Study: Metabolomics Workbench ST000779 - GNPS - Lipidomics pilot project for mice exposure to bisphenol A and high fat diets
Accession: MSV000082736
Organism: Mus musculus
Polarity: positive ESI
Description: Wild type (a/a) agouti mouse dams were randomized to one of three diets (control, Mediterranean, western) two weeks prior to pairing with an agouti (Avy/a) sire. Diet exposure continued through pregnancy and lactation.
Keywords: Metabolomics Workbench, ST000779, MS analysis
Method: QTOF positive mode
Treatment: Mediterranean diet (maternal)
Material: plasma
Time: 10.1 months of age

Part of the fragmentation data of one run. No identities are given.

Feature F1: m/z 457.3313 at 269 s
• 281.1750 535
• 295.1898 875
• 309.2040 886
• 314.9895 512
• 323.2241 966
• 337.2363 614
• 341.2354 730
• 351.2532 612
• 365.2734 697
• 379.2816 577
• 396.9922 1302
• 417.3388 1315
• 435.3484 7954
• 457.3298 10000

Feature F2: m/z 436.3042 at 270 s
• 153.0547 2311
• 195.0343 1027
• 253.1436 1170
• 295.1932 972
• 296.1958 1363
• 306.2220 891
• 310.2104 1046
• 338.2422 936
• 366.2707 1002
• 374.2743 1095
• 376.2893 3183
• 380.2918 1545
• 394.3015 10000
• 418.3453 1996

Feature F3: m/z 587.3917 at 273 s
• 195.0365 510
• 334.2417 4263
• 352.2536 5806
• 393.0380 537
• 493.1882 619
• 558.4581 2617
• 559.4728 1328
• 576.4680 10000
• 587.3949 6958

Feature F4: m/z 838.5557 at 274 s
• 184.0729 1165
• 217.0166 168
• 334.2422 278
• 576.4671 209
• 587.3923 479
• 600.4646 803
• 618.0024 152
• 618.1837 608
• 618.4775 1423
• 644.2976 303
• 655.4930 283
• 779.4837 422
• 820.5518 349
• 838.5632 10000

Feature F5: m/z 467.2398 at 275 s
• 213.0052 478
• 214.9870 622
• 229.0018 1006
• 265.0738 422
• 409.3306 2903
• 427.2514 10000
• 467.2448 9360

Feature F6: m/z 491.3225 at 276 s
• 409.3302 2715
• 427.2533 3330
• 431.3084 409
• 467.2450 10000
• 491.3206 1189

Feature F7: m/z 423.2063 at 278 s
• 295.3009 1277
• 369.3363 10000
• 387.3487 3992
• 404.3727 594
• 423.2104 1667

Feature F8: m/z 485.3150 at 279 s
• 235.0511 990
• 277.2946 472
• 295.2973 1360
• 351.2585 2603
• 367.1436 472
• 369.2688 3220
• 369.3389 10000
• 387.3454 4570
• 404.3682 585
• 423.2071 5312
• 425.2887 816
• 485.3162 4705

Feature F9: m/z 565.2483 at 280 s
• 195.0359 363
• 215.1432 305
• 223.0521 1543
• 271.2064 552
• 279.1154 1118
• 335.1779 787
• 371.0551 1508
• 397.0608 382
• 413.3271 397
• 431.3370 361
• 453.1237 1747
• 509.1864 6230
• 565.2492 10000

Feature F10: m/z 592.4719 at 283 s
• 184.0736 549
• 223.0528 1556
• 224.0552 1018
• 272.2112 542
• 279.1155 891
• 280.1198 656
• 336.1803 719
• 453.1252 1635
• 454.1283 1349
• 509.1902 4707
• 510.1888 7036
• 566.2512 10000
• 566.4539 4934
• 592.4671 9570

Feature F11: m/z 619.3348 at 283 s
• 184.0741 1664
• 397.3831 1874
• 453.1234 687
• 454.1247 603
• 509.1865 1548
• 510.1910 2179
• 566.2536 3123
• 566.4528 1266
• 576.4385 988
• 592.4684 4333
• 592.5005 553
• 594.4504 10000

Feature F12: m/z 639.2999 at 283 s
• 223.0527 492
• 279.1152 508
• 280.1192 429
• 335.1787 542
• 336.1821 671
• 453.1232 614
• 454.1271 922
• 509.1861 1729
• 510.1895 3772
• 565.2498 778
• 566.2520 3596
• 621.3115 1135
• 622.3136 10000

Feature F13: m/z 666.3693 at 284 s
• 509.1836 834
• 510.1891 482
• 565.2474 613
• 621.3093 6758
• 622.3174 622
• 659.2650 2507
• 661.2683 786
• 661.5295 630
• 666.3682 10000

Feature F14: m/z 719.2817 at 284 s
• 509.1828 424
• 621.3065 4890
• 659.2594 504
• 666.3661 3271
• 708.3808 10000
• 719.2802 7808

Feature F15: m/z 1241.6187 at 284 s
• 565.2464 360
• 621.3095 7295
• 842.5915 1300
• 1241.6132 10000

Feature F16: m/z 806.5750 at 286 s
• 184.0738 3274
• 324.2885 1224
• 385.2734 1240
• 617.1853 1620
• 623.4907 385
• 641.2654 477
• 643.2923 9326
• 693.3943 451
• 693.5355 618
• 693.5558 681
• 806.5698 10000

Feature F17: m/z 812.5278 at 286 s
• 184.0729 1974
• 324.2909 1052
• 337.2747 1233
• 361.2723 840
• 385.2754 820
• 441.9865 660
• 616.1765 451
• 617.1810 2600
• 618.0058 5952
• 618.1834 6479
• 643.2945 4468
• 693.5380 538
• 806.5684 10000

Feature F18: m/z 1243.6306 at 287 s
• 441.9897 1248
• 617.1829 2957
• 618.0064 7324
• 618.1813 9648
• 621.3118 1663
• 622.3155 1895
• 623.3157 1896
• 643.2979 2183
• 806.5751 5850
• 812.0439 1508
• 812.2156 10000
• 812.5424 3105
• 812.6064 3799
• 1243.6281 3374

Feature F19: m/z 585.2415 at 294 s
• 195.0354 898
• 325.3105 2201
• 458.4197 10000
• 585.2411 2668

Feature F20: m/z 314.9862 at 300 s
• 59.0633 430
• 146.8725 814
• 148.8889 410
• 212.9769 272
• 232.9914 911
• 242.1904 1451
• 250.9906 709
• 255.0045 983
• 256.1266 746
• 269.0049 2203
• 272.9929 555
• 274.9741 1052
• 290.9901 509
• 314.9863 10000

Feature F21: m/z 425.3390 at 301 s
• 59.0627 359
• 151.0762 2830
• 177.0914 2096
• 191.1090 1930
• 205.1229 2098
• 219.1387 357
• 221.0880 380
• 415.0560 387
• 415.1827 722
• 415.2088 3091
• 415.2850 372
• 415.3578 8442
• 425.3395 10000

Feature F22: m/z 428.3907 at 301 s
• 164.1068 478
• 177.0902 389
• 191.1065 393
• 203.1321 341
• 415.2083 853
• 415.3579 3364
• 425.2948 338
• 425.3407 8164
• 428.3884 10000

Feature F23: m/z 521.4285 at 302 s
• 428.3892 10000
• 445.3649 4177
• 446.3698 2010
• 446.3941 1759
• 463.3790 869
• 480.3116 434
• 480.4005 6558

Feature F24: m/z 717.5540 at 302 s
• 184.0734 4465
• 428.3899 1343
• 429.3823 224
• 445.3695 657
• 446.3698 202
• 446.4007 496
• 480.4068 1021
• 521.3055 183
• 521.3667 260
• 521.4286 243
• 717.5534 10000

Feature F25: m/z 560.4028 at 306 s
• 195.0357 3452
• 284.2951 5674
• 366.3738 10000
• 560.4000 448

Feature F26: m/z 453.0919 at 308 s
• 149.0209 1716
• 195.0349 1780
• 196.0386 720
• 217.0175 3225
• 237.0824 739
• 238.9996 3235
• 259.0653 10000
• 275.1628 588
• 289.1752 953
• 433.0257 785
• 433.0386 690
• 433.2611 571
• 433.3343 3342
• 453.0915 2166

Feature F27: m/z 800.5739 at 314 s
• 184.0732 1415
• 540.4754 6339
• 664.4682 6598
• 723.5417 10000

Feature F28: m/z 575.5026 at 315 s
• 217.0181 10000
• 411.0471 1410
• 575.5032 3364

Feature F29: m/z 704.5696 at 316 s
• 184.0740 8101
• 185.0768 1654
• 186.0786 419
• 702.5647 10000
• 704.5700 3723

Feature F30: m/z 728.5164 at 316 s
• 184.0734 4509
• 185.0770 1188
• 186.0782 714
• 702.5637 10000
• 704.5668 6763
• 728.5217 2058

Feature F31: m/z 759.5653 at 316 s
• 184.0731 7568
• 185.0755 531
• 186.0813 471
• 701.5579 4988
• 702.5629 10000
• 704.5674 8643
• 728.5170 5654
• 759.5677 5479

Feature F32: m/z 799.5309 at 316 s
• 184.0737 2991
• 185.0764 337
• 217.0177 2150
• 371.0548 379
• 411.0468 3179
• 587.0485 776
• 605.0673 1110
• 701.5573 2751
• 702.5602 3352
• 704.5669 2639
• 728.5175 1982
• 759.5663 2817
• 781.0627 432
• 799.5262 10000

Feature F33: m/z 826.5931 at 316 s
• 184.0733 2411
• 411.0475 421
• 702.5598 517
• 704.5662 438
• 759.5885 411
• 799.5274 2424
• 806.5671 2104
• 808.5797 2834
• 824.5807 10000
• 826.5900 3438

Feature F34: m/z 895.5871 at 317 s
• 184.0745 1501
• 681.5085 671
• 701.5603 5039
• 787.4869 531
• 805.4984 1946
• 808.5884 470
• 824.5784 1501
• 826.5764 511
• 842.5933 4243
• 846.5616 2289
• 864.4874 496
• 864.5712 10000
• 895.5924 1514

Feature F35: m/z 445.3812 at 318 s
• 139.0750 4296
• 151.0734 1328
• 165.0918 2777
• 193.0858 1564
• 203.1054 1449
• 217.1214 1204
• 289.2890 2178
• 305.2469 1206
• 307.2963 2801
• 399.3619 1542
• 417.3733 2245
• 427.3570 2722
• 428.3176 1466
• 428.3668 10000

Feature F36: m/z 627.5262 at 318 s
• 165.0901 157
• 195.0364 108
• 289.2947 254
• 307.2979 222
• 339.2909 154
• 340.2946 502
• 341.3002 360
• 399.3618 142
• 417.3770 336
• 427.3521 230
• 428.3655 1139
• 445.0316 130
• 445.3681 2561
• 627.5262 10000

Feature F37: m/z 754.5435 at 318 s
• 184.0731 2355
• 340.2942 118
• 428.3661 111
• 445.3691 245
• 627.5252 2406
• 752.1473 99
• 754.5402 10000

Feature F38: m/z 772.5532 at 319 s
• 184.0732 2034
• 627.5272 288
• 754.5400 4431
• 772.5507 10000

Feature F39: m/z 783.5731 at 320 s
• 184.0733 1334
• 772.5496 1603
• 778.5367 10000
• 783.5732 3210

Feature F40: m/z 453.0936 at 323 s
• 149.0234 2750
• 165.0891 682
• 187.0373 4711
• 195.0363 1440
• 217.0171 4218
• 259.0649 10000
• 289.1830 823
• 307.1935 841
• 429.3771 1762
• 435.3769 2021
• 447.2248 695
• 447.3501 4471
• 447.3785 1594
• 453.0935 1515

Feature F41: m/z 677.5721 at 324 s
• 184.0725 1022
• 617.1777 1978
• 653.4423 3938
• 675.4221 10000
• 675.5440 636

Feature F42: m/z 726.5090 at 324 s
• 184.0728 2162
• 521.4584 434
• 543.4394 563
• 617.1823 5088
• 653.4393 4353
• 667.4334 927
• 675.4221 10000
• 675.5438 814
• 677.4368 2820
• 677.5578 3591
• 726.5032 7778

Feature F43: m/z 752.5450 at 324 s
• 100.1135 119
• 184.0729 981
• 543.4398 208
• 616.1812 105
• 617.1830 856
• 653.4449 1230
• 667.4368 461
• 675.4221 1615
• 675.5448 105
• 677.4323 398
• 677.5559 599
• 726.5083 2473
• 726.5545 407
• 752.5403 10000

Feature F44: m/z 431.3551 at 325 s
• 149.0959 1009
• 163.1119 1752
• 164.1149 1156
• 165.0912 8623
• 166.0943 5533
• 167.0966 2239
• 177.0907 1404
• 191.1065 1409
• 195.0359 6452
• 205.1222 1431
• 237.0836 10000
• 403.3480 982
• 413.3704 1231
• 429.3742 1961

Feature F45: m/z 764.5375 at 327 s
• 184.0736 8052
• 575.5045 2507
• 689.5609 10000
• 764.5275 1292

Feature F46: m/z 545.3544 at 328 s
• 167.0705 547
• 221.1278 529
• 289.2877 1060
• 307.2975 1003
• 385.3463 524
• 417.3755 1208
• 427.3562 1571
• 428.3692 855
• 429.0446 553
• 445.3663 9800
• 471.3731 10000
• 505.3985 1650
• 527.3356 1226
• 545.3524 3423

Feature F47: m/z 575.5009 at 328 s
• 289.2805 841
• 307.2978 867
• 427.3549 1012
• 428.3617 1149
• 429.0461 878
• 445.3663 6797
• 445.3877 862
• 471.3722 7539
• 505.3903 2620
• 505.4375 1112
• 527.3411 939
• 545.3522 5718
• 545.3940 1320
• 575.5029 10000

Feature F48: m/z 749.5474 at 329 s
• 184.0734 3423
• 690.4827 667
• 719.5676 927
• 721.5834 3457
• 727.5745 10000
• 749.5574 3428

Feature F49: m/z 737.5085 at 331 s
• 184.0736 3796
• 730.5390 10000
• 737.5089 4395

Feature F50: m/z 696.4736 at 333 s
• 327.2892 1277
• 594.4832 1119
• 613.5175 10000
• 679.4601 761

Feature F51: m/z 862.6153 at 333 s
• 184.0729 1335
• 613.5196 2075
• 679.4579 544
• 804.5549 10000
• 862.6044 3279

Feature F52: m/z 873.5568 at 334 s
• 184.0733 716
• 613.5209 4128
• 804.5543 10000
• 862.6014 2074
• 873.5680 1824

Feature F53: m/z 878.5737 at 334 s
• 184.0731 1566
• 327.2893 114
• 601.5187 108
• 613.5182 1320
• 695.4971 63
• 804.5548 1288
• 819.4919 63
• 862.6111 228
• 873.5665 725
• 875.7872 112
• 878.5704 10000

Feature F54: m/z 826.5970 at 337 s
• 184.0732 2555
• 619.4696 2722
• 621.4877 727
• 643.4699 7741
• 743.4654 2264
• 767.4638 7814
• 802.5383 10000
• 808.5853 6644
• 823.9312 519

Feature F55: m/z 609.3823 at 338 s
• 59.0634 906
• 327.0779 2291
• 383.1422 3833
• 415.2134 481
• 427.3501 1014
• 427.3795 764
• 431.3576 455
• 439.2043 8916
• 445.0157 512
• 495.2666 6064
• 551.3291 10000
• 551.4965 436
• 609.3817 4463

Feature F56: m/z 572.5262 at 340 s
• 149.0929 678
• 165.0917 801
• 177.0896 3516
• 215.1491 522
• 264.2631 772
• 275.1991 690
• 345.2811 662
• 345.3036 551
• 364.3588 2937
• 429.3733 8867
• 489.4002 10000
• 489.4271 1163
• 554.5094 3616
• 572.5211 3845

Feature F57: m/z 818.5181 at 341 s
• 184.0731 828
• 551.5034 488
• 554.5161 748
• 572.5217 1589
• 573.4911 504
• 616.1801 753
• 621.4854 5381
• 734.5750 730
• 759.4404 584
• 762.5264 10000
• 818.5098 4924

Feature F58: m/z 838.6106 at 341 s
• 184.0731 2458
• 780.5557 10000
• 830.5720 3516
• 838.6087 2495

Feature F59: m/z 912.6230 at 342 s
• 184.0724 865
• 693.4878 2119
• 780.5568 1216
• 817.4811 1738
• 854.5725 8101
• 876.5549 10000
• 912.6257 1356

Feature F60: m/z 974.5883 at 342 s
• 184.0728 1140
• 780.5555 10000
• 854.5719 3130
• 876.5541 1214
• 912.6240 487
• 974.5850 2861
